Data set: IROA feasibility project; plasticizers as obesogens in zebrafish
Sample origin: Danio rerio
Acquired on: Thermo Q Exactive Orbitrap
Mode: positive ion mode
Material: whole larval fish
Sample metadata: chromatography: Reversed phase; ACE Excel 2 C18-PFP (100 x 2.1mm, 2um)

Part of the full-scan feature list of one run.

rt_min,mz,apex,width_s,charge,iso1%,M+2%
0.04,81.045,1.0e6,2,1,5,-
0.06,144.982,4.8e6,1,1,4,43
0.06,103.955,4.5e5,1,-,-,-
0.06,126.077,3.8e5,1,-,-,-
0.06,434.229,1.1e7,1,1,27,5
0.06,338.341,4.5e6,1,1,27,-
0.06,172.956,1.5e6,1,-,-,-
0.06,74.096,1.4e6,1,-,-,-
0.06,200.995,1.4e6,1,-,-,-
0.06,77.500,9.6e5,1,-,-,-
0.06,217.146,8.5e5,1,2,28,-
0.06,247.166,7.8e5,1,-,-,-
0.06,88.076,5.2e5,1,-,-,-
0.06,242.283,4.6e5,1,-,-,-
0.06,420.763,4.4e5,1,-,-,-
0.06,131.929,3.6e5,1,-,-,-
0.06,285.894,3.4e5,1,-,-,-
0.06,101.071,2.5e6,1,-,-,-
0.06,124.087,1.2e6,1,-,-,-
0.06,85.076,1.0e6,1,-,-,-
0.06,166.097,5.1e5,1,-,-,-
0.07,110.020,2.0e8,1,-,-,-
0.07,89.507,7.1e7,1,-,-,-
0.07,111.020,4.0e7,1,-,-,-
0.07,109.522,2.1e7,1,-,-,-
0.07,110.521,2.0e7,1,1,15,7
0.07,112.018,1.7e7,1,-,-,-
0.07,109.023,1.3e7,1,-,-,-
0.07,89.008,7.6e6,1,-,-,-
0.07,90.507,5.2e6,1,-,-,-
0.07,88.509,4.4e6,1,-,-,-
0.07,90.009,3.6e6,1,-,-,-
0.07,113.017,2.3e6,1,-,-,-
0.07,91.505,1.9e6,1,-,-,-
0.07,111.519,1.7e6,1,-,-,-
0.07,186.981,1.7e6,1,1,3,14
0.07,138.995,1.3e6,1,-,-,-
0.07,163.990,9.6e5,1,-,-,-
0.07,101.509,9.3e5,1,-,-,-
0.07,139.988,8.2e5,1,-,-,-
0.07,78.999,7.1e5,1,-,-,-
0.07,104.107,6.7e5,1,-,-,-
0.07,131.533,6.1e5,1,-,-,-
0.07,117.139,4.9e5,1,-,-,-
0.07,91.006,3.6e5,1,-,-,-
0.07,91.008,3.3e5,1,-,-,-
0.07,78.501,3.3e5,1,-,-,-
0.07,98.512,2.2e8,1,-,-,-
0.07,182.984,5.0e7,1,1,6,9
0.07,141.958,3.9e7,1,1,3,3
0.07,98.014,2.6e7,1,-,-,-
0.07,90.526,1.8e7,2,-,-,-
0.07,99.512,1.7e7,1,-,-,-
0.07,113.963,1.7e7,1,1,2,2
0.07,99.013,1.6e7,1,1,6,3
0.07,97.515,1.5e7,1,-,-,-
0.07,102.034,1.2e7,1,-,-,-
0.07,77.999,8.9e6,1,-,-,-
0.07,100.510,6.8e6,1,-,-,-
0.07,81.521,6.1e6,1,-,-,-
0.07,154.990,6.0e6,1,1,4,3
0.07,140.961,5.2e6,1,-,-,-
0.07,181.988,4.9e6,1,-,-,-
0.07,159.969,4.2e6,1,1,2,-
0.07,180.990,3.0e6,1,-,-,-
0.07,167.012,2.8e6,1,-,-,-
0.07,287.888,2.6e6,1,-,-,-
0.07,139.963,2.3e6,1,-,-,-
0.07,87.004,2.2e6,1,-,-,-
0.07,112.967,2.2e6,1,-,-,-
0.07,148.474,1.5e6,1,-,-,-
0.07,100.011,1.2e6,1,-,-,-
0.07,131.974,9.0e5,1,-,-,-
0.07,136.966,7.7e5,1,-,-,-
0.07,286.891,7.2e5,1,-,-,-
0.07,108.518,7.2e5,1,-,-,-
0.07,117.028,6.9e5,1,-,-,-
0.07,271.916,5.4e5,1,-,-,-
0.07,107.517,5.3e5,1,-,-,-
0.07,145.954,5.2e5,1,-,-,-
0.07,105.520,5.1e5,1,-,-,-
0.07,152.995,5.0e5,1,-,-,-
0.07,100.932,4.9e5,1,-,-,-
0.07,122.964,4.7e5,1,-,-,-
0.07,224.011,4.4e5,1,-,-,-
0.07,327.917,4.4e5,1,-,-,-
0.07,137.987,4.4e5,1,-,-,-
0.07,153.993,4.4e5,1,-,-,-
0.07,92.522,4.3e5,2,-,-,-
0.07,127.961,4.3e5,1,-,-,-
0.07,72.937,4.3e5,1,-,-,-
0.07,77.001,4.2e5,1,-,-,-
0.07,96.961,4.1e5,1,-,-,-
0.07,147.976,3.9e5,1,-,-,-
0.07,305.898,3.7e5,1,-,-,-
0.07,158.972,3.5e5,1,-,-,-
0.07,86.506,3.4e5,1,-,-,-
0.07,259.893,3.4e5,1,-,-,-
0.07,162.998,6.0e5,12,-,-,-
0.08,158.961,2.4e6,12,-,-,-
0.08,130.966,2.1e6,2,1,1,-
0.08,171.992,2.1e6,3,-,-,-
0.08,199.987,5.7e5,3,-,-,-
0.08,90.055,5.0e5,31,-,-,-
0.10,148.977,7.0e5,21,1,2,-
0.17,176.972,4.2e5,27,-,-,-
0.35,159.969,1.2e6,26,-,-,-
0.55,139.982,6.5e5,30,-,-,-
0.56,148.019,1.6e6,2,-,-,-
0.56,176.013,5.2e5,2,1,4,-
0.56,120.023,4.5e6,3,1,2,-
0.56,143.040,1.5e6,3,-,-,-
0.56,125.002,3.4e5,2,-,-,-
0.57,158.002,4.6e6,3,1,4,1
0.57,130.008,4.0e6,3,1,4,-
0.57,106.992,5.7e5,2,-,-,-
0.57,102.013,1.2e6,2,-,-,-
0.58,83.037,3.1e6,2,-,-,-
0.58,100.024,9.2e5,2,-,-,-
0.58,82.022,7.2e5,2,-,-,-
0.59,90.526,7.6e7,3,1,0,2
0.59,125.986,4.3e7,2,1,3,1
0.59,128.019,3.9e7,2,-,-,-
0.59,110.009,3.5e7,2,-,-,-
0.59,82.537,3.0e7,2,1,1,-
0.59,151.035,2.5e7,2,1,11,14
0.59,79.018,1.8e7,3,1,0,3
0.59,81.521,9.8e6,2,-,-,-
0.59,70.013,8.8e6,2,-,-,-
0.59,130.017,6.1e6,2,1,3,2
0.59,91.027,5.2e6,3,-,-,-
0.59,167.012,4.9e6,2,1,6,-
0.59,129.019,4.8e6,2,1,7,4
0.59,112.006,4.7e6,2,1,3,3
0.59,83.536,4.2e6,2,-,-,-
0.59,190.979,4.2e6,3,1,5,58
0.59,102.034,4.0e6,3,-,-,-
0.59,111.009,3.8e6,2,1,9,4
0.59,94.045,1.9e6,2,-,-,-
0.59,156.014,1.7e6,2,1,15,16
0.59,194.975,1.6e6,3,1,6,-
0.59,73.532,1.5e6,2,-,-,-
0.59,105.003,1.5e6,2,1,12,17
0.59,86.993,1.5e6,2,1,13,16
0.59,169.045,1.2e6,2,1,14,15
0.59,145.035,1.2e6,3,-,-,-
0.59,132.004,1.2e6,3,1,2,2
0.59,171.991,1.1e6,3,1,5,-
0.59,82.014,1.1e6,2,-,-,-
0.59,214.917,9.8e5,2,1,3,-
0.59,239.966,8.3e5,2,1,15,12
0.59,79.520,8.0e5,3,-,-,-
0.59,91.024,7.9e5,3,-,-,-
0.59,216.950,7.2e5,2,1,15,16
0.59,241.999,6.4e5,2,1,24,24
0.59,91.524,5.3e5,3,-,-,-
0.59,132.998,5.0e5,2,-,-,-
0.59,257.976,4.6e5,2,-,-,-
0.59,185.023,4.6e5,2,-,-,-
0.59,97.534,4.3e5,2,-,-,-
0.59,255.944,4.2e5,2,-,-,-
0.59,102.535,4.0e5,2,-,-,-
0.59,104.009,3.8e5,3,-,-,-
0.59,123.040,3.5e5,2,-,-,-
0.59,198.940,3.4e5,2,1,9,11
0.59,95.044,3.3e5,2,-,-,-
0.59,99.531,1.7e7,3,1,0,3
0.59,143.996,1.1e7,3,1,3,1
0.59,149.953,8.4e6,3,1,4,57
0.59,84.960,7.9e6,2,1,1,1
0.59,88.023,7.1e6,3,1,1,3
0.59,153.948,3.3e6,3,1,4,3
0.59,102.970,2.5e6,2,-,-,-
0.59,122.019,2.5e6,3,1,2,5
0.59,146.029,2.3e6,2,1,11,16
0.59,100.033,1.2e6,3,-,-,-
0.59,91.542,1.2e6,2,-,-,-
0.59,136.008,6.8e5,2,-,-,-
0.59,162.007,6.7e5,3,-,-,-
0.59,171.959,6.5e5,3,-,-,-
0.59,111.039,4.7e5,2,-,-,-
0.59,105.963,4.6e5,2,-,-,-
0.59,279.910,4.5e5,2,-,-,-
0.59,120.981,4.0e5,2,-,-,-
0.59,70.514,3.8e5,2,-,-,-
0.59,88.525,3.6e5,3,-,-,-
0.59,97.029,3.5e5,3,-,-,-
0.59,167.963,1.9e6,3,1,4,53
0.59,129.979,1.0e6,2,-,-,-
0.59,130.965,9.4e5,3,-,-,-
0.59,232.928,5.6e5,2,-,-,-
0.59,197.926,5.3e5,3,-,-,-
0.59,174.024,4.3e5,3,1,18,15
0.59,100.029,3.8e5,3,-,-,-
0.60,199.927,5.6e5,3,-,-,-
0.60,144.992,4.3e5,3,-,-,-
0.60,142.989,3.9e5,3,-,-,-
0.61,72.081,4.3e5,2,1,5,-
0.62,89.107,9.1e5,3,1,4,-
0.63,147.112,1.3e7,2,1,6,-
0.63,130.086,2.0e6,2,1,6,-
0.63,133.097,1.5e6,2,1,6,-
0.63,140.068,1.1e6,3,1,6,-
0.63,116.070,5.5e5,2,1,5,-
0.63,201.993,3.3e5,2,-,-,-
0.64,152.947,5.5e5,2,-,-,-
0.64,169.094,1.2e6,2,1,7,-
0.64,191.077,7.7e5,2,1,6,-
0.64,220.935,6.2e5,2,1,3,4
0.64,288.921,4.2e5,2,1,6,7
0.64,90.976,9.8e6,2,1,1,-
0.64,226.951,8.3e6,2,1,3,1
0.64,158.964,5.9e6,2,-,-,-
0.64,82.026,1.3e6,3,1,3,-
0.64,294.938,8.6e5,2,1,5,-
0.64,362.925,8.5e5,2,1,6,3
0.64,430.913,5.5e5,2,1,7,-
0.64,378.901,4.2e5,2,1,6,9
0.64,83.022,3.7e5,4,-,-,-
0.65,242.925,3.1e6,2,1,3,7
0.65,106.950,1.3e6,2,-,-,-
0.65,122.924,9.8e5,2,-,-,-
0.65,174.938,9.0e5,2,1,2,8
0.65,258.898,5.5e5,2,-,-,-
0.65,310.912,4.7e5,2,1,5,8
0.65,156.042,1.1e6,3,1,5,8
0.66,178.058,7.1e5,2,1,6,-
0.67,225.064,1.1e6,1,1,6,6
0.67,197.100,5.8e5,1,-,-,-
0.67,213.074,3.4e5,1,-,-,-
0.68,209.089,5.2e6,2,1,7,1
0.68,154.058,6.4e5,2,2,10,-
0.68,292.198,6.1e5,1,-,-,-
0.68,208.083,4.7e5,2,-,-,-
0.68,156.076,1.0e7,3,1,7,-
0.68,142.549,9.9e5,2,-,-,-
0.68,151.555,9.7e5,2,2,9,-
0.68,76.039,7.7e5,2,1,3,-
0.68,120.966,5.7e5,2,-,-,-
0.68,142.026,4.2e5,2,-,-,-
0.68,110.071,4.2e5,3,1,6,-
0.68,169.097,3.3e5,2,-,-,-
0.68,161.128,3.2e5,2,1,7,-
0.68,175.118,3.5e7,2,1,6,-
0.68,106.050,7.7e6,2,1,3,1
0.68,204.135,1.9e6,2,1,7,2
0.68,114.060,1.4e6,2,1,6,-
0.68,187.108,1.0e6,2,1,7,-
0.68,285.084,6.4e5,2,1,7,-
0.68,132.071,4.8e5,2,-,-,-
0.68,119.001,3.8e5,2,-,-,-
0.68,176.116,3.7e5,2,-,-,-
0.69,133.061,3.1e6,2,1,4,1
0.69,177.957,5.8e5,2,-,-,-
0.69,195.967,5.5e5,3,-,-,-
0.69,193.082,3.6e5,2,1,7,-
0.69,98.984,5.2e6,2,-,-,-
0.69,88.039,3.8e5,3,-,-,-
0.70,126.022,1.5e6,2,1,2,-
0.70,134.045,5.1e6,2,1,4,1
0.70,83.060,1.0e6,5,-,-,-
0.70,116.034,4.1e5,3,1,4,-
0.70,163.071,3.7e5,3,1,6,-
0.71,189.160,8.0e5,2,1,10,-
0.71,184.073,6.3e5,2,1,7,-
0.71,147.076,1.8e7,3,1,6,1
0.71,130.050,4.7e6,3,1,5,-
0.71,169.058,4.6e5,2,1,6,-
0.71,106.086,3.6e5,2,1,5,-
0.72,90.055,3.9e6,2,1,3,1
0.72,120.065,6.9e6,2,1,4,1
0.72,203.052,1.1e6,2,1,8,1
0.72,198.097,1.0e6,2,1,7,-
0.72,102.055,6.3e5,3,1,5,-
0.73,139.531,1.1e6,2,-,-,-
0.74,157.169,1.8e6,3,1,10,-
0.74,98.512,4.1e5,2,1,11,5
0.74,148.060,1.3e7,2,1,6,1
0.74,258.110,6.4e5,2,1,8,-
0.76,166.053,6.8e6,2,1,5,5
0.76,176.103,1.9e6,2,1,6,1
0.76,159.076,5.1e5,2,1,6,-
0.76,120.102,1.0e6,3,1,5,-
0.77,115.037,5.5e5,2,1,2,-
0.77,104.528,4.1e5,2,1,3,-
0.78,211.551,4.8e5,3,2,17,-
0.78,360.149,3.7e5,3,1,14,4
0.78,95.523,3.5e5,2,-,-,-
0.79,104.071,1.3e6,2,1,5,-
0.79,310.112,4.2e5,3,1,12,3
0.79,140.068,2.8e6,2,1,5,-
0.80,118.086,2.8e7,2,1,5,-
0.80,257.147,2.4e6,2,1,10,1
0.80,156.042,6.5e5,3,1,5,7
0.81,221.186,7.6e5,2,1,12,-
0.82,70.013,6.1e5,10,-,-,-
0.82,177.087,5.6e5,3,1,6,-
0.82,104.107,3.1e7,3,1,6,-
0.84,116.070,1.5e7,2,1,5,-
0.84,97.029,4.7e5,4,1,6,-
0.84,527.159,4.3e5,3,1,22,5
0.84,85.028,4.1e5,4,1,4,-
0.85,272.065,1.8e6,4,2,21,-
0.85,127.039,4.9e5,3,-,-,-
0.85,145.049,4.5e5,4,1,7,-
0.85,365.105,6.7e5,2,1,12,3
0.87,161.092,3.3e5,2,1,6,-
0.88,157.077,5.0e5,3,1,5,-
0.89,135.095,1.9e7,2,1,4,-
0.89,154.059,7.0e5,3,1,6,-
0.89,132.077,2.6e7,3,1,4,-
0.89,79.018,2.0e6,25,-,-,-
0.92,114.066,7.3e5,2,1,5,-
0.94,155.054,1.0e6,3,1,3,-
0.95,162.112,6.0e5,2,1,7,-
1.01,203.150,1.2e6,3,1,8,-
1.07,198.087,4.3e6,3,1,8,1
1.09,205.070,1.7e6,3,1,9,2
1.09,151.531,3.8e5,3,-,-,-
1.10,173.164,3.4e5,3,1,11,-
1.11,118.086,1.4e7,3,1,6,-
1.11,72.081,7.6e5,3,1,5,-
1.16,79.021,2.6e7,3,1,0,5
1.16,101.003,7.4e6,3,1,2,5
1.16,157.035,2.6e6,3,1,4,9
1.16,179.017,7.1e5,3,1,4,9
1.16,109.019,6.5e5,3,-,-,-
1.16,97.512,4.6e5,3,-,-,-
1.16,80.024,6.4e5,3,1,10,7
1.17,129.102,3.4e5,2,1,7,-
1.19,187.108,3.9e5,2,1,7,-
1.20,115.028,1.0e6,2,-,-,-
1.20,103.520,7.6e5,2,1,2,2
1.20,174.991,5.0e5,2,1,5,-
1.29,102.034,5.7e5,72,-,-,-
1.41,176.055,4.6e5,3,1,7,-
1.43,129.052,6.0e5,3,1,5,-
1.45,152.056,1.1e7,3,1,6,-
1.45,174.039,1.8e6,4,1,5,-
1.57,123.055,4.1e5,3,1,6,-
1.63,97.029,5.7e5,3,1,6,-
1.68,83.022,3.4e5,37,-,-,-
1.75,130.050,1.6e6,3,1,5,1
1.77,169.036,1.5e6,3,1,5,1
1.82,160.031,7.3e5,4,1,2,4
1.82,139.517,4.5e5,4,-,-,-
1.83,134.035,6.2e6,3,-,-,-
1.83,216.081,4.6e6,3,1,0,2
1.83,148.523,3.4e6,4,1,2,2
1.83,152.046,2.9e6,3,-,-,-
1.83,199.054,1.3e6,3,-,-,-
1.83,163.033,1.1e6,3,-,-,-
1.83,145.023,1.0e6,3,-,-,-
1.83,181.043,2.1e6,3,-,-,-
1.84,221.036,5.0e6,3,1,0,2
1.84,157.528,2.4e6,3,1,2,2
1.84,218.028,1.3e6,3,1,3,10
1.84,83.061,5.5e5,4,1,6,-
1.84,125.018,4.3e5,4,-,-,-
1.95,139.050,3.9e5,3,1,7,-
1.96,137.046,6.0e6,3,1,5,-
1.97,159.028,2.0e6,4,1,6,-
1.98,152.071,5.6e5,4,1,7,-
2.02,116.053,3.9e5,7,-,-,-
2.17,112.050,3.5e5,4,1,4,-
2.21,132.102,7.8e6,4,1,6,-
2.21,86.096,6.0e5,4,1,6,-
2.23,105.037,1.0e6,3,-,-,-
2.40,83.022,3.9e5,38,-,-,-
2.41,153.040,8.0e5,4,1,5,-
2.49,142.164,1.7e7,4,1,6,-
2.49,141.158,2.0e6,4,-,-,-
2.49,96.159,8.6e5,4,1,6,-
2.52,132.102,1.5e7,4,1,7,-
2.52,86.096,9.5e5,4,1,6,-
2.53,91.113,2.5e6,4,-,-,-
2.53,138.122,3.5e7,4,-,-,-
2.53,141.958,2.4e6,316,-,-,-
2.53,137.119,9.5e5,4,-,-,-
2.58,102.034,4.3e5,129,-,-,-
2.74,113.035,3.3e5,4,1,5,-
2.88,139.050,9.2e5,5,1,6,-
3.08,116.107,1.2e6,6,-,-,-
3.38,188.101,1.0e7,4,1,3,-
3.38,182.081,4.2e6,5,1,10,-
3.38,171.075,8.8e5,4,1,3,-
3.38,142.095,5.3e5,5,1,2,-
3.38,165.054,4.4e5,5,1,9,-
3.56,180.051,9.0e5,5,-,-,-
3.89,139.982,8.8e5,316,-,-,-
4.19,173.078,5.2e5,6,1,7,-
4.53,159.969,1.5e6,314,-,-,-
4.74,102.034,4.2e5,55,-,-,-
5.06,84.960,1.0e6,229,-,-,-
5.10,102.970,6.2e5,217,-,-,-
5.29,254.088,4.6e5,7,-,-,-
5.49,83.022,4.5e5,198,-,-,-
5.62,152.071,4.6e5,7,1,7,-
5.77,182.985,1.4e6,336,-,-,-
6.06,202.179,5.0e5,2,1,11,-
